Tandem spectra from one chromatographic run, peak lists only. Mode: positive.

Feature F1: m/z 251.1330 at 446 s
strong (>30%): 251.133
medium (5-30%): 110.054 161.134 136.071 166.060 234.109 86.089 211.128 228.955 191.068

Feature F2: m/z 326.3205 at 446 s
strong (>30%): 326.321
medium (5-30%): 303.273 285.252 86.091 256.251 102.087 133.078 282.121 263.871 83.049

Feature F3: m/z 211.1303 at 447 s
strong (>30%): 211.130
medium (5-30%): 86.089 138.116 183.135 98.055 114.095 154.064
weak (<5%): 114.079 121.076 196.082

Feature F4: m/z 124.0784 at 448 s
strong (>30%): 124.079
medium (5-30%): 98.965 116.958

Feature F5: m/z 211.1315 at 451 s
strong (>30%): 211.131
medium (5-30%): 138.121 86.092 114.085 98.052 84.083
weak (<5%): 183.138 115.093 86.070 87.095

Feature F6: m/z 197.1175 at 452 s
strong (>30%): 197.117
medium (5-30%): 98.053 124.103 169.123 154.065 170.126 100.070 120.075
weak (<5%): 181.084 140.969

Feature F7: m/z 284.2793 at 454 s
strong (>30%): 284.279
medium (5-30%): 246.896 84.075 82.068 175.101 115.085 213.087 81.041 86.089 83.081

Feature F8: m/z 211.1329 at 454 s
strong (>30%): 211.133
medium (5-30%): 86.090 154.065 98.055 183.139
weak (<5%): 155.145 148.039 114.085 138.116 153.148

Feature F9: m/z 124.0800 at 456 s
strong (>30%): 124.079
medium (5-30%): 83.058 105.029
weak (<5%): 101.942

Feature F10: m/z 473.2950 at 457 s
strong (>30%): 417.236 361.176 249.054 305.116 473.297 418.240
medium (5-30%): 173.027 362.177 306.121
weak (<5%): 250.059

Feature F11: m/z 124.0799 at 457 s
strong (>30%): 124.080
medium (5-30%): 97.070 79.054 108.039

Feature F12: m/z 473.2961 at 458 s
strong (>30%): 417.238 361.176 249.055 305.117 473.295
medium (5-30%): 418.238 362.182 306.121 173.026 147.102

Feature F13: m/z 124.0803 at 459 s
strong (>30%): 124.081
medium (5-30%): 84.037 106.069

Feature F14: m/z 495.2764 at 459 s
strong (>30%): 495.278
medium (5-30%): 223.094 433.724 116.064 454.053 384.088 236.039 420.209 317.951 195.867

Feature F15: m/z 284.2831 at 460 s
strong (>30%): 284.281
medium (5-30%): 261.880 97.094 177.080 201.028 83.083 156.002 259.886 266.085 242.234

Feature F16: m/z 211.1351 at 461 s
strong (>30%): 211.135
medium (5-30%): 86.091 98.056 154.064
weak (<5%): 123.076 155.150 141.092 184.148 114.081 135.111

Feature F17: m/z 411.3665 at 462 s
strong (>30%): 109.096
medium (5-30%): 81.066 267.261 127.108 176.990 376.103 110.101 95.081 128.108 107.079

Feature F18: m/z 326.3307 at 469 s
strong (>30%): 284.286
medium (5-30%): 326.332 285.292
weak (<5%): 286.293

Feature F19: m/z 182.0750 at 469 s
strong (>30%): 182.075
medium (5-30%): 164.062 86.096 145.053 140.051 83.058 122.048 119.064 165.087 123.087

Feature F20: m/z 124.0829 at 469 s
strong (>30%): 124.082
medium (5-30%): 80.058 83.057
weak (<5%): 106.072 115.961 107.051

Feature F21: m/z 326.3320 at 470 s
strong (>30%): 284.287 326.332
medium (5-30%): 285.290
weak (<5%): 84.079 286.288

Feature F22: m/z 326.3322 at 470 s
strong (>30%): 284.290 326.333
medium (5-30%): 285.290 286.294 279.931 263.887 290.151 169.116 251.894
weak (<5%): 185.163

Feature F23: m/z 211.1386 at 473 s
strong (>30%): 211.139
medium (5-30%): 98.058 86.092 138.124
weak (<5%): 183.141 154.069 110.060 195.085 114.090 192.099

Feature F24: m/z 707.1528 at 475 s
strong (>30%): 707.153
medium (5-30%): 431.079 373.090 371.088 357.060 301.051 299.073 225.039
weak (<5%): 300.054 227.034

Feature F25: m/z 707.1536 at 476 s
strong (>30%): 707.154
medium (5-30%): 373.094 372.095 301.049 225.036 299.082 167.053 285.001 149.040 300.057

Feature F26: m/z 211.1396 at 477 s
strong (>30%): 211.139
medium (5-30%): 86.092 98.057 183.140
weak (<5%): 138.127 192.097 194.113 114.089 185.158 87.096

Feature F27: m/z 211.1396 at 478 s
strong (>30%): 211.139
medium (5-30%): 98.060 86.094 183.145 114.091 154.067
weak (<5%): 155.151 138.119 115.091 130.027

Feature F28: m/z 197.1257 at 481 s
strong (>30%): 197.125
medium (5-30%): 169.131 98.058 170.121 154.067 124.105 141.133
weak (<5%): 125.125 162.112 153.101

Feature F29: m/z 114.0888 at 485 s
strong (>30%): 114.089
medium (5-30%): 100.005 108.008 74.934

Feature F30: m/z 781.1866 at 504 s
strong (>30%): 781.189
medium (5-30%): 356.072 372.103 371.099 225.043 299.064 373.101 297.087 430.092 355.073

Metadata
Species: Escherichia coli
Acquired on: maXis 4G
Sample: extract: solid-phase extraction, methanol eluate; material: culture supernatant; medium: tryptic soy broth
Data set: AMG Bloom Attack
